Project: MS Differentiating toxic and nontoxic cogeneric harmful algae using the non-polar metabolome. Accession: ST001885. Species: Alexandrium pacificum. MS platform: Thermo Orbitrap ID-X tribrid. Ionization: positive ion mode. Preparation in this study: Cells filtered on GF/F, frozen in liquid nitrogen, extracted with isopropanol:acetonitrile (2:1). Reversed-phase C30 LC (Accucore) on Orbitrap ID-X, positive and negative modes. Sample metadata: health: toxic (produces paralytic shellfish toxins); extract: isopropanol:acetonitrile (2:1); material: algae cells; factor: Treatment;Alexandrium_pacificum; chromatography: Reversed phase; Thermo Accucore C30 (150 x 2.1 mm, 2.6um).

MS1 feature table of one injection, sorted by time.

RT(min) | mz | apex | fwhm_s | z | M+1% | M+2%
2.74 | 722.431 | 3.4e6 | 3 | 1 | 36 | -
2.74 | 792.518 | 3.1e6 | 3 | 1 | 41 | 29
2.74 | 643.293 | 2.6e6 | 3 | 1 | 37 | -
2.74 | 666.369 | 2.4e6 | 3 | 1 | 61 | -
2.74 | 746.596 | 2.3e6 | 2 | - | - | -
2.74 | 955.539 | 1.9e6 | 2 | 1 | 55 | -
2.74 | 715.455 | 1.9e6 | 3 | 1 | 35 | -
2.74 | 764.606 | 1.5e6 | 2 | - | - | -
2.74 | 402.339 | 1.4e6 | 2 | - | - | -
2.74 | 741.640 | 1.3e6 | 3 | - | - | -
2.74 | 739.606 | 1.3e6 | 3 | 1 | 50 | -
2.74 | 759.651 | 1.3e6 | 2 | - | - | -
2.74 | 810.573 | 1.1e6 | 9 | 1 | 53 | -
2.74 | 769.574 | 9.7e5 | 2 | - | - | -
2.74 | 770.577 | 8.9e5 | 3 | - | - | -
2.74 | 606.509 | 6.2e5 | 3 | - | - | -
2.74 | 843.594 | 5.8e5 | 3 | 1 | 43 | -
2.74 | 691.476 | 5.6e5 | 6 | - | - | -
2.74 | 714.552 | 5.5e5 | 3 | - | - | -
2.75 | 381.298 | 4.2e6 | 3 | 1 | 20 | -
2.75 | 647.450 | 2.9e6 | 6 | 1 | 41 | 16
2.75 | 388.342 | 1.3e6 | 8 | - | - | -
2.75 | 545.454 | 9.8e5 | 3 | - | - | -
2.75 | 694.466 | 9.0e5 | 3 | 1 | 37 | 32
2.75 | 777.455 | 8.0e5 | 3 | 1 | 39 | -
2.75 | 376.342 | 6.0e5 | 3 | - | - | -
2.76 | 710.499 | 3.9e6 | 6 | 1 | 50 | 12
2.76 | 772.500 | 3.4e6 | 3 | 1 | 54 | 17
2.76 | 540.499 | 1.5e6 | 10 | - | - | -
2.76 | 760.500 | 9.6e5 | 3 | 1 | 31 | -
2.76 | 359.316 | 9.2e5 | 3 | - | - | -
2.76 | 523.472 | 6.9e5 | 7 | 1 | 37 | -
2.76 | 259.190 | 6.2e5 | 10 | - | - | -
2.76 | 617.514 | 5.9e5 | 3 | 1 | 37 | -
2.76 | 546.458 | 5.9e5 | 3 | - | - | -
2.76 | 701.439 | 5.9e5 | 3 | 1 | 67 | -
2.76 | 341.305 | 5.6e5 | 4 | - | - | -
2.77 | 696.484 | 1.5e6 | 4 | 1 | 46 | -
2.77 | 680.531 | 9.3e5 | 5 | 1 | 45 | -
2.77 | 1150.794 | 9.3e5 | 3 | 1 | 68 | 32
2.77 | 767.474 | 8.3e5 | 3 | 1 | 71 | -
2.77 | 1717.049 | 6.5e5 | 3 | 1 | 84 | 62
2.77 | 648.484 | 5.7e5 | 3 | - | - | -
2.78 | 1741.050 | 1.7e6 | 3 | 1 | 108 | 70
2.78 | 979.539 | 1.2e6 | 6 | 1 | 70 | -
2.79 | 605.420 | 2.6e6 | 3 | 1 | 43 | -
2.79 | 1555.921 | 2.3e6 | 3 | 1 | 110 | 71
2.79 | 694.504 | 1.8e6 | 8 | 1 | 49 | -
2.79 | 331.227 | 1.6e6 | 3 | 1 | 28 | -
2.79 | 810.496 | 1.0e6 | 4 | 1 | 41 | -
2.79 | 854.578 | 7.9e5 | 4 | 1 | 57 | -
2.79 | 868.593 | 6.2e5 | 3 | 1 | 75 | -
2.80 | 642.494 | 3.2e6 | 4 | 1 | 35 | -
2.80 | 794.556 | 7.9e5 | 3 | 1 | 62 | -
2.80 | 728.567 | 1.7e6 | 4 | 1 | 41 | -
2.80 | 692.488 | 1.6e6 | 9 | 1 | 57 | -
2.80 | 670.525 | 1.3e6 | 4 | 1 | 59 | -
2.80 | 738.531 | 7.7e5 | 7 | 1 | 42 | -
2.80 | 524.504 | 7.1e5 | 4 | - | - | -
2.80 | 610.541 | 6.6e5 | 5 | 1 | 40 | -
2.81 | 416.373 | 3.1e6 | 9 | 1 | 26 | -
2.81 | 806.557 | 1.4e6 | 4 | 1 | 46 | -
2.81 | 666.531 | 6.6e5 | 5 | 1 | 42 | -
2.81 | 622.504 | 5.9e5 | 4 | - | - | -
2.81 | 680.510 | 5.9e5 | 4 | 1 | 56 | -
2.82 | 554.514 | 1.0e6 | 4 | 1 | 37 | -
2.82 | 869.648 | 1.0e6 | 2 | 1 | 45 | -
2.82 | 498.452 | 9.2e5 | 4 | 1 | 39 | -
2.82 | 699.460 | 6.3e5 | 7 | - | - | -
2.82 | 638.572 | 5.7e5 | 4 | - | - | -
2.83 | 367.336 | 1.4e6 | 3 | 1 | 36 | -
2.83 | 636.505 | 8.0e5 | 3 | 1 | 32 | -
2.83 | 722.536 | 7.0e5 | 3 | 1 | 45 | -
2.83 | 610.577 | 6.5e5 | 4 | - | - | -
2.84 | 884.667 | 9.2e5 | 4 | 1 | 52 | -
2.84 | 706.526 | 7.6e5 | 5 | - | - | -
2.84 | 338.342 | 7.5e5 | 5 | - | - | -
2.84 | 946.640 | 7.2e5 | 3 | 1 | 59 | -
2.84 | 764.546 | 6.3e5 | 3 | - | - | -
2.84 | 662.499 | 5.9e5 | 8 | - | - | -
2.84 | 707.529 | 5.7e5 | 2 | - | - | -
2.85 | 774.516 | 3.7e6 | 3 | 1 | 42 | 12
2.85 | 700.536 | 1.4e6 | 4 | 1 | 38 | -
2.85 | 909.679 | 8.5e5 | 7 | 1 | 63 | -
2.86 | 736.515 | 2.5e6 | 7 | - | - | -
2.86 | 1005.634 | 1.1e6 | 5 | 1 | 55 | -
2.86 | 463.378 | 9.1e5 | 3 | - | - | -
2.87 | 1559.953 | 3.3e6 | 4 | 1 | 101 | 50
2.87 | 868.651 | 2.0e6 | 4 | 1 | 45 | -
2.87 | 340.357 | 1.6e6 | 4 | 1 | 30 | -
2.87 | 623.536 | 1.4e6 | 4 | 1 | 54 | -
2.87 | 904.724 | 1.2e6 | 4 | 1 | 82 | -
2.87 | 769.489 | 1.1e6 | 3 | 1 | 49 | -
2.87 | 635.467 | 9.3e5 | 4 | 1 | 55 | -
2.87 | 574.468 | 8.1e5 | 3 | 1 | 46 | -
2.87 | 1750.036 | 6.7e5 | 5 | 1 | 129 | 68
2.88 | 607.436 | 3.9e6 | 3 | 1 | 43 | 12
2.88 | 866.672 | 2.2e6 | 4 | 1 | 55 | 17
2.88 | 333.242 | 2.1e6 | 3 | 1 | 24 | -
2.88 | 813.526 | 1.8e6 | 3 | 1 | 50 | -
2.88 | 718.526 | 1.2e6 | 3 | 1 | 42 | 89
2.88 | 173.448 | 1.0e6 | 4 | - | - | -
2.88 | 688.536 | 8.7e5 | 3 | 1 | 53 | -
2.88 | 870.609 | 6.1e5 | 3 | - | - | -
2.88 | 1046.678 | 5.8e5 | 4 | 1 | 61 | -
2.89 | 712.515 | 3.2e6 | 6 | 1 | 54 | 15
2.89 | 744.541 | 2.3e6 | 4 | 1 | 54 | -
2.89 | 1004.631 | 2.0e6 | 4 | - | - | -
2.89 | 742.477 | 1.0e6 | 4 | 1 | 48 | -
2.89 | 930.540 | 7.7e5 | 4 | 1 | 60 | -
2.89 | 850.560 | 7.5e5 | 5 | 1 | 68 | -
2.89 | 807.445 | 6.4e5 | 3 | - | - | -
2.89 | 528.499 | 6.4e5 | 4 | 1 | 43 | -
2.89 | 848.625 | 5.6e5 | 5 | 1 | 73 | -
2.90 | 982.558 | 4.5e6 | 6 | 1 | 32 | 10
2.90 | 988.599 | 2.3e6 | 4 | 1 | 53 | 21
2.90 | 530.442 | 1.3e6 | 5 | 1 | 27 | -
2.90 | 737.519 | 1.2e6 | 7 | - | - | -
2.90 | 856.594 | 8.0e5 | 4 | 1 | 62 | -
2.90 | 826.619 | 7.7e5 | 4 | 1 | 60 | -
2.90 | 467.410 | 6.8e5 | 6 | 1 | 30 | -
2.90 | 761.497 | 6.4e5 | 4 | 1 | 65 | -
2.90 | 852.620 | 6.2e5 | 4 | 1 | 51 | -
2.90 | 638.499 | 5.6e5 | 3 | 1 | 64 | -
2.91 | 756.541 | 3.6e6 | 4 | 1 | 56 | 14
2.91 | 840.641 | 1.6e6 | 3 | 1 | 47 | -
2.91 | 975.667 | 7.3e5 | 3 | - | - | -
2.91 | 592.478 | 5.7e5 | 6 | - | - | -
2.91 | 784.573 | 1.4e6 | 7 | 1 | 63 | -
2.91 | 1000.599 | 1.2e6 | 3 | 1 | 48 | 43
2.91 | 696.520 | 1.1e6 | 4 | 1 | 53 | -
2.91 | 718.504 | 7.8e5 | 4 | - | - | -
2.91 | 636.484 | 6.5e5 | 4 | - | - | -
2.91 | 880.651 | 6.0e5 | 3 | 1 | 64 | -
2.92 | 612.484 | 1.0e6 | 4 | - | - | -
2.92 | 640.515 | 7.6e5 | 4 | 1 | 28 | -
2.92 | 740.546 | 6.0e5 | 3 | 1 | 66 | -
2.93 | 958.558 | 1.2e6 | 3 | 1 | 34 | -
2.93 | 780.493 | 9.6e5 | 4 | 1 | 38 | -
2.93 | 772.573 | 8.9e5 | 3 | 1 | 37 | -
2.94 | 437.435 | 1.3e6 | 9 | 1 | 36 | -
2.94 | 454.462 | 8.0e5 | 9 | 1 | 39 | -
2.94 | 722.536 | 6.7e5 | 7 | - | - | -
2.95 | 759.661 | 1.4e6 | 4 | 1 | 50 | -
2.96 | 796.615 | 3.0e6 | 4 | 1 | 55 | 12
2.96 | 391.366 | 1.7e6 | 4 | 1 | 24 | -
2.96 | 958.698 | 1.5e6 | 6 | 1 | 62 | 21
2.96 | 414.442 | 1.2e6 | 4 | 1 | 28 | -
2.96 | 759.743 | 7.8e5 | 3 | 1 | 48 | -
2.96 | 825.584 | 5.5e5 | 4 | 1 | 51 | -
2.97 | 846.609 | 1.5e6 | 3 | 1 | 59 | -
2.97 | 871.620 | 1.1e6 | 3 | 1 | 72 | 28
2.97 | 482.493 | 9.6e5 | 4 | - | - | -
2.97 | 413.421 | 9.5e5 | 5 | 1 | 24 | -
2.97 | 442.473 | 8.2e5 | 6 | 1 | 28 | -
2.97 | 370.381 | 5.5e5 | 6 | - | - | -
2.98 | 793.486 | 2.3e6 | 3 | 1 | 48 | -
2.98 | 767.486 | 1.2e6 | 5 | - | - | -
2.98 | 594.582 | 9.4e5 | 4 | 1 | 55 | -
2.98 | 608.598 | 8.0e5 | 4 | - | - | -
2.98 | 552.535 | 8.0e5 | 4 | 1 | 47 | -
2.98 | 538.519 | 7.1e5 | 10 | - | - | -
2.99 | 524.504 | 9.8e5 | 6 | 1 | 49 | -
2.99 | 816.562 | 6.7e5 | 4 | - | - | -
3.01 | 770.557 | 3.6e6 | 4 | 1 | 57 | 19
3.01 | 1607.028 | 2.4e6 | 3 | 1 | 110 | 58
3.01 | 706.719 | 1.5e6 | 4 | 1 | 52 | 18
3.01 | 1611.984 | 9.8e5 | 3 | 1 | 107 | 60
3.01 | 634.455 | 7.8e5 | 3 | - | - | -
3.01 | 1163.881 | 7.5e5 | 3 | 1 | 73 | -
3.01 | 882.609 | 6.9e5 | 3 | 1 | 48 | 56
3.01 | 771.588 | 6.3e5 | 3 | 1 | 60 | -
3.02 | 762.531 | 4.3e6 | 6 | 1 | 46 | 14
3.02 | 574.468 | 4.0e6 | 3 | 1 | 30 | -
3.02 | 801.553 | 3.3e6 | 3 | 1 | 49 | 13
3.02 | 746.536 | 2.1e6 | 4 | 1 | 52 | -
3.02 | 790.562 | 1.2e6 | 7 | 1 | 69 | 23
3.02 | 633.451 | 1.2e6 | 4 | - | - | -
3.02 | 1007.860 | 8.7e5 | 4 | 1 | 56 | -
3.02 | 838.527 | 7.5e5 | 3 | 1 | 48 | -
3.02 | 668.546 | 7.4e5 | 4 | 1 | 41 | -
3.02 | 670.526 | 7.1e5 | 3 | - | - | -
3.02 | 512.467 | 6.6e5 | 6 | - | - | -
3.02 | 633.509 | 6.4e5 | 3 | - | - | -
3.03 | 752.588 | 4.3e6 | 4 | 1 | 37 | 13
3.03 | 662.499 | 1.9e6 | 4 | 1 | 44 | 12
3.03 | 770.614 | 1.1e6 | 3 | 1 | 27 | -
3.03 | 621.473 | 9.7e5 | 6 | - | - | -
3.03 | 1007.570 | 8.9e5 | 6 | 1 | 74 | 27
3.03 | 774.567 | 6.9e5 | 4 | 1 | 63 | -
3.03 | 696.578 | 6.4e5 | 8 | 1 | 53 | -
3.03 | 508.556 | 1.4e6 | 4 | 1 | 34 | -
3.03 | 824.531 | 1.1e6 | 3 | 1 | 40 | -
3.03 | 828.599 | 7.3e5 | 3 | - | - | -
3.04 | 682.525 | 1.6e6 | 8 | 1 | 51 | -
3.04 | 744.520 | 1.2e6 | 4 | 1 | 52 | -
3.04 | 690.530 | 9.4e5 | 8 | - | - | -
3.04 | 736.573 | 8.4e5 | 4 | 1 | 63 | -
3.04 | 589.446 | 7.3e5 | 6 | 1 | 33 | -
3.05 | 802.583 | 2.5e6 | 6 | 1 | 57 | 19
